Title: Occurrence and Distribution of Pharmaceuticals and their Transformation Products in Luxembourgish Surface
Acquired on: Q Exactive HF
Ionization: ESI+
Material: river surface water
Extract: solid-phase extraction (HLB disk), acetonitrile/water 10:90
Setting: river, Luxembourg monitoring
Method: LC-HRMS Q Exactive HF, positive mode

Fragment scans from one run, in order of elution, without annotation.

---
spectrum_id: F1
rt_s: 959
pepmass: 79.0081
mz_values: [61.011,62.019,63.998]
intensity_values: [34.6,8.5,100.0]

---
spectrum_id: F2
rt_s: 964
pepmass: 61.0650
mz_values: [61.011,61.040,61.065]
intensity_values: [21.6,17.6,100.0]

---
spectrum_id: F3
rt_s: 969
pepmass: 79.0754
mz_values: [61.011,62.019,63.998]
intensity_values: [34.0,8.5,100.0]

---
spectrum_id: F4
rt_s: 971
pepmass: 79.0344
mz_values: [61.011,62.019,63.998]
intensity_values: [34.1,8.2,100.0]

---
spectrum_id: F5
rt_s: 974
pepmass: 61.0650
mz_values: [61.011,61.040,61.065]
intensity_values: [16.7,12.8,100.0]

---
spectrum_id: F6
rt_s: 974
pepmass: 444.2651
mz_values: [207.092,208.095,209.129,210.132,235.098,236.102,444.265]
intensity_values: [92.9,100.0,12.8,9.0,9.9,10.6,95.1]

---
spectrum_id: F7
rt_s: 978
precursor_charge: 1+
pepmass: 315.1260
mz_values: [85.029,147.027,175.058,187.058,247.079,255.139,269.154,269.190,297.148,297.185]
intensity_values: [77.6,100.0,69.0,73.2,57.1,56.7,69.3,59.5,87.1,91.6]

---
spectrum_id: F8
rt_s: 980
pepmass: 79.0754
mz_values: [61.011,62.019,63.998]
intensity_values: [34.6,8.4,100.0]

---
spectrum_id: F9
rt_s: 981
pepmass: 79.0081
mz_values: [61.011,62.019,63.998]
intensity_values: [33.9,8.1,100.0]

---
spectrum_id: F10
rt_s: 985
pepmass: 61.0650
mz_values: [61.011,61.040,61.065]
intensity_values: [24.0,16.2,100.0]

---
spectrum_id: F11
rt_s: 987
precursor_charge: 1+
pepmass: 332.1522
mz_values: [228.066,256.061,268.024,286.035,286.189,300.051,304.046,314.176,318.061,332.151]
intensity_values: [15.3,15.6,100.0,17.3,16.4,31.1,9.5,14.0,61.5,13.9]

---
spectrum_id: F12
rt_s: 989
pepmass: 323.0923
mz_values: [95.086,225.125,242.163,259.170,277.011,288.168,305.006,305.119,305.158,305.174]
intensity_values: [5.5,20.8,5.0,5.4,100.0,8.9,47.9,5.4,4.7,5.4]

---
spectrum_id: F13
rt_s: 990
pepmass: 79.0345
mz_values: [61.011,62.019,63.998]
intensity_values: [34.2,8.8,100.0]

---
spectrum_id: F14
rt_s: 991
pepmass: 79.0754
mz_values: [61.011,62.019,63.998]
intensity_values: [34.1,8.2,100.0]

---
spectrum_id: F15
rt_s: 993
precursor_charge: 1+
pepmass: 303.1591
mz_values: [101.060,157.101,197.133,203.034,211.148,243.138,257.154,285.148,285.185,303.156]
intensity_values: [10.8,8.2,6.0,46.8,6.0,5.9,100.0,88.1,10.9,82.9]

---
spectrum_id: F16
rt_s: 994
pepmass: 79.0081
mz_values: [61.011,62.019,63.998]
intensity_values: [34.1,8.5,100.0]

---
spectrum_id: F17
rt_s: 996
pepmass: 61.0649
mz_values: [61.011,61.040,61.065]
intensity_values: [16.3,12.3,100.0]

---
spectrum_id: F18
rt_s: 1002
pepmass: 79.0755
mz_values: [61.011,62.019,63.998]
intensity_values: [35.1,8.6,100.0]

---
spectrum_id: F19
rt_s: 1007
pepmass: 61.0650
mz_values: [61.011,61.040,61.065]
intensity_values: [12.7,10.7,100.0]

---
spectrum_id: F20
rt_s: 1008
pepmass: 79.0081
mz_values: [61.011,62.019,63.998]
intensity_values: [34.5,8.2,100.0]

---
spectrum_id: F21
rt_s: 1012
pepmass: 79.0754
mz_values: [61.011,62.019,63.998]
intensity_values: [34.2,8.3,100.0]

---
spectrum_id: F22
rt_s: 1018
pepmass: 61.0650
mz_values: [61.011,61.040,61.065]
intensity_values: [15.8,12.8,100.0]

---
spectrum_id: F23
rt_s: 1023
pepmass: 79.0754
mz_values: [61.011,62.019,63.998]
intensity_values: [34.1,8.6,100.0]

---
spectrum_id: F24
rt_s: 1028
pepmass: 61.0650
mz_values: [61.011,61.040,61.065]
intensity_values: [15.6,13.3,100.0]

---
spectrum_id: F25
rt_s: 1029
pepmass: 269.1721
mz_values: [171.117,195.117,209.133,223.148,227.107,227.143,241.159,251.143,251.180,269.172]
intensity_values: [2.2,2.6,4.2,4.7,2.4,2.8,2.8,4.3,3.3,100.0]

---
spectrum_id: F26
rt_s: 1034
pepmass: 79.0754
mz_values: [61.011,62.019,63.998]
intensity_values: [34.4,8.4,100.0]

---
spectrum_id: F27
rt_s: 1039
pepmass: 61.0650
mz_values: [61.011,61.040,61.065]
intensity_values: [12.8,11.3,100.0]

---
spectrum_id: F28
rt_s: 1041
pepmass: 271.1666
mz_values: [185.133,197.133,211.112,211.148,225.128,225.164,229.123,253.123,253.159,271.167]
intensity_values: [2.4,2.4,2.5,3.2,2.8,3.5,2.3,3.1,3.7,100.0]

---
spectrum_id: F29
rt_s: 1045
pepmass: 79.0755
mz_values: [61.011,62.019,63.998]
intensity_values: [34.6,8.6,100.0]

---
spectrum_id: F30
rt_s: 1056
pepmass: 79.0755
mz_values: [61.011,62.019,63.998]
intensity_values: [35.1,8.3,100.0]

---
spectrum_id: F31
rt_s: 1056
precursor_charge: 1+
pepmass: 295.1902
mz_values: [57.070,83.086,95.086,121.101,175.112,193.123,249.185,277.123,277.180,295.188]
intensity_values: [28.3,21.6,18.0,16.2,21.4,37.1,25.6,20.7,24.7,100.0]

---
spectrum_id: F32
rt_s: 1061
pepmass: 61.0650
mz_values: [61.011,61.040,61.065]
intensity_values: [11.2,10.5,100.0]

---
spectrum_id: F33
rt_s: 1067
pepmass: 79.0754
mz_values: [61.011,62.019,63.998]
intensity_values: [33.9,8.5,100.0]

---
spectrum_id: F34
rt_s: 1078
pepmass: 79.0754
mz_values: [61.011,62.019,63.998]
intensity_values: [33.6,8.6,100.0]

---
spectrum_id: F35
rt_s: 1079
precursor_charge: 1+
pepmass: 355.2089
mz_values: [81.070,95.086,185.027,187.075,215.071,297.204,309.184,337.180,337.217,355.209]
intensity_values: [1.8,2.0,2.8,2.1,3.5,1.8,1.7,3.3,2.7,100.0]

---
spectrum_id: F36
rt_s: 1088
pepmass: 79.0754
mz_values: [61.011,62.019,63.998]
intensity_values: [33.9,8.1,100.0]

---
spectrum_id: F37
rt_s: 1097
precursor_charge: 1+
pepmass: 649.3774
mz_values: [505.335,577.357,649.373]
intensity_values: [18.5,100.0,84.5]

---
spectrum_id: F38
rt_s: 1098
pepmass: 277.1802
mz_values: [109.101,161.133,175.112,187.148,213.164,217.159,231.175,241.159,259.169,277.179]
intensity_values: [10.8,32.3,13.8,12.8,29.9,11.7,62.7,10.3,41.4,100.0]

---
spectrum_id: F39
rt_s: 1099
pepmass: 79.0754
mz_values: [61.011,62.019,63.998]
intensity_values: [34.5,8.5,100.0]

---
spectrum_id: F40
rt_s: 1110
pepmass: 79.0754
mz_values: [61.011,62.019,63.998]
intensity_values: [34.2,8.3,100.0]

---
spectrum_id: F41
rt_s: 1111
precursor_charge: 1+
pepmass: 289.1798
mz_values: [95.086,109.101,121.101,147.117,229.159,243.175,271.169,271.205,275.070,289.178]
intensity_values: [6.8,6.6,6.4,6.7,6.3,74.9,100.0,9.5,7.0,86.5]

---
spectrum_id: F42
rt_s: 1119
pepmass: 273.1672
mz_values: [157.101,189.128,227.180,243.174,245.190,255.174,273.167]
intensity_values: [7.2,4.2,100.0,10.2,4.0,13.6,61.1]

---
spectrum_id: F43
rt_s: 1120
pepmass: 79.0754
mz_values: [61.011,62.019,63.998]
intensity_values: [34.0,8.6,100.0]

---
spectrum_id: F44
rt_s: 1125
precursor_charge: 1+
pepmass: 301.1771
mz_values: [95.086,107.086,121.101,255.175,255.211,269.154,283.170,283.206,287.164,301.179]
intensity_values: [7.8,6.0,6.1,6.7,6.5,6.4,10.1,8.8,7.3,100.0]

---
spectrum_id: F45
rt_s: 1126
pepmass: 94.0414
mz_values: [53.039,65.039,66.047,92.058,94.042]
intensity_values: [1.5,2.3,18.7,1.0,100.0]

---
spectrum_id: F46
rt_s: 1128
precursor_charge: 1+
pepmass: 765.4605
mz_values: [621.420,693.441,765.460]
intensity_values: [19.3,100.0,82.1]

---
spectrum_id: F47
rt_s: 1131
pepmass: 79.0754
mz_values: [61.011,62.019,63.998]
intensity_values: [34.6,8.3,100.0]

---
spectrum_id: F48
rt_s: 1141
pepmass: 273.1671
mz_values: [175.112,227.180,255.175,273.168]
intensity_values: [4.0,7.9,66.3,100.0]

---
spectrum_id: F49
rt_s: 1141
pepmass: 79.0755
mz_values: [61.011,62.019,63.998]
intensity_values: [33.3,8.1,100.0]

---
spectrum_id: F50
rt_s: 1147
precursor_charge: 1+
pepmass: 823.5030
mz_values: [679.461,751.483,823.502]
intensity_values: [19.7,100.0,96.5]

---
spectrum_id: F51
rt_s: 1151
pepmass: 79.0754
mz_values: [61.011,62.019,63.998]
intensity_values: [34.2,8.7,100.0]

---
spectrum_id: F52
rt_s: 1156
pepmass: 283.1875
mz_values: [195.117,197.133,209.133,223.148,237.164,255.175,265.067,265.159,265.196,283.188]
intensity_values: [3.7,3.4,3.5,3.8,5.6,5.3,3.7,6.1,4.2,100.0]

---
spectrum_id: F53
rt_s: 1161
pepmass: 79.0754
mz_values: [61.011,62.019,63.998]
intensity_values: [34.2,8.6,100.0]

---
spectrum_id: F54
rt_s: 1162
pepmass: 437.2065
mz_values: [95.086,109.101,121.101,123.117,133.101,135.117,147.117,328.236,419.220,419.258]
intensity_values: [84.3,100.0,80.1,59.9,67.0,54.1,53.7,66.2,63.7,62.3]

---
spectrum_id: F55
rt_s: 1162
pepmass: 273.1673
mz_values: [227.180,255.175,273.168]
intensity_values: [8.3,100.0,92.1]

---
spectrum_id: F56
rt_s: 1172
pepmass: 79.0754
mz_values: [61.011,62.019,63.998]
intensity_values: [34.0,8.1,100.0]

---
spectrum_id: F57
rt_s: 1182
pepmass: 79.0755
mz_values: [61.011,62.019,63.998]
intensity_values: [34.1,8.0,100.0]

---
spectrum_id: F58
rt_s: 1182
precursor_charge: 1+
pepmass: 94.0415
mz_values: [53.039,65.008,65.039,66.047,94.042]
intensity_values: [2.2,0.9,2.1,18.0,100.0]

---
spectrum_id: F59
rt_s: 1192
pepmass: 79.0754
mz_values: [61.011,62.019,63.998]
intensity_values: [34.5,8.4,100.0]

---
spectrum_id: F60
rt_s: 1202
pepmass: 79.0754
mz_values: [61.011,62.019,63.998]
intensity_values: [34.6,7.9,100.0]
